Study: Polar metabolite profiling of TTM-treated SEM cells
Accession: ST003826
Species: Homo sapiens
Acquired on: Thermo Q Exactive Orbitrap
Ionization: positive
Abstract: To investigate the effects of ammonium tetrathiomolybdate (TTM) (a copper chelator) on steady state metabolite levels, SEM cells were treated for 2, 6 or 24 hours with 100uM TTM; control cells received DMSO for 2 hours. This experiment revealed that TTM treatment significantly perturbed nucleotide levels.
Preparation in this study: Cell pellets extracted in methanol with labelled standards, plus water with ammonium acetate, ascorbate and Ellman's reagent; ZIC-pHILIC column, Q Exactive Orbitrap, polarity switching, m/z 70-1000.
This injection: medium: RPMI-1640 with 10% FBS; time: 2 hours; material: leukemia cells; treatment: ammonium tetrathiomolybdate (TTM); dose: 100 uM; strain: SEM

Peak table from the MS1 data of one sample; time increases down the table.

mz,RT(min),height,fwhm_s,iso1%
282.060,6.80,1.5e5,27,-
252.087,6.80,1.4e5,20,-
141.139,6.81,7.0e5,297,-
396.086,6.81,5.0e5,20,-
151.080,6.81,3.3e5,21,-
296.077,6.81,2.9e5,21,-
361.077,6.81,2.4e5,24,-
349.142,6.81,2.2e5,15,-
406.135,6.81,1.9e5,32,-
339.119,6.81,1.5e5,12,-
324.130,6.81,1.3e5,22,-
114.055,6.83,9.0e5,23,-
196.061,6.83,7.3e5,33,-
103.039,6.83,5.1e5,14,-
179.043,6.83,2.7e5,14,-
85.029,6.83,2.3e5,18,-
210.124,6.83,2.0e5,16,-
210.101,6.83,2.0e5,75,-
120.070,6.83,1.9e5,8,-
261.145,6.83,1.8e5,18,-
341.098,6.83,1.6e5,25,-
350.145,6.83,1.5e5,17,-
270.109,6.83,1.5e5,28,-
378.104,6.83,1.3e5,29,-
182.166,6.85,8.8e5,200,-
95.061,6.85,6.4e5,16,-
272.088,6.85,6.0e5,27,-
213.124,6.85,3.9e5,17,-
238.129,6.85,2.9e5,13,-
192.051,6.85,1.8e5,6,-
321.109,6.85,1.6e5,13,-
332.146,6.85,1.3e5,23,-
72.081,6.87,9.4e5,18,-
277.137,6.87,7.0e5,14,-
215.114,6.87,3.6e5,14,-
117.114,6.87,2.4e5,28,-
135.102,6.87,2.1e5,82,-
306.100,6.87,1.9e5,9,-
136.061,6.87,1.8e5,15,-
276.119,6.87,1.6e5,25,-
342.130,6.87,1.4e5,6,-
373.076,6.87,1.3e5,12,-
194.067,6.89,3.8e5,14,-
254.114,6.89,2.7e5,22,-
123.097,6.89,1.8e5,8,-
181.061,6.89,1.7e5,47,-
382.135,6.89,1.6e5,29,-
172.080,6.89,1.4e5,16,-
175.072,6.89,1.4e5,13,-
331.065,6.89,1.3e5,10,-
136.022,6.89,1.3e5,18,-
279.119,6.89,1.2e5,9,-
293.196,6.89,1.1e5,6,-
299.119,6.91,5.1e5,16,-
210.077,6.91,4.2e5,30,-
285.120,6.91,3.2e5,14,-
122.070,6.91,1.9e5,8,-
89.108,6.91,1.8e5,45,-
216.051,6.91,1.7e5,9,-
482.407,6.91,1.5e5,25,-
326.072,6.91,1.4e5,12,-
336.177,6.93,1.9e5,14,-
247.167,6.93,1.4e5,28,-
210.197,6.95,5.5e5,128,-
444.381,6.95,4.4e5,139,-
186.124,6.95,2.0e5,36,-
198.150,6.95,1.4e5,27,-
215.067,6.97,6.0e5,53,-
116.066,6.97,5.2e5,7,-
271.141,6.97,3.7e5,18,-
156.102,6.97,3.2e5,18,-
116.064,6.97,2.8e5,14,-
130.087,6.97,2.2e5,36,-
220.130,6.97,2.0e5,14,-
207.125,6.97,1.7e5,32,-
390.140,6.97,1.5e5,23,-
100.076,6.97,1.3e5,14,-
137.035,6.99,4.5e5,25,-
256.176,6.99,1.5e5,25,-
137.108,7.01,1.3e5,15,-
155.107,7.03,1.4e5,20,-
109.102,7.03,1.2e5,12,-
183.169,7.03,1.1e5,7,-
130.159,7.05,9.1e5,125,-
251.186,7.05,5.8e5,396,-
170.101,7.05,2.3e5,15,-
194.049,7.05,2.2e5,24,-
213.064,7.05,2.2e5,12,-
240.135,7.05,2.1e5,12,-
449.339,7.05,1.6e5,18,-
116.081,7.05,1.6e5,8,-
324.093,7.05,1.4e5,9,-
168.158,7.05,1.1e5,16,-
112.087,7.05,1.1e5,10,-
327.159,7.06,4.8e5,20,-
380.338,7.06,1.5e5,22,-
161.056,7.06,1.4e5,8,-
448.146,7.06,1.2e5,7,-
156.049,7.06,1.1e5,8,-
121.081,7.08,8.5e5,16,-
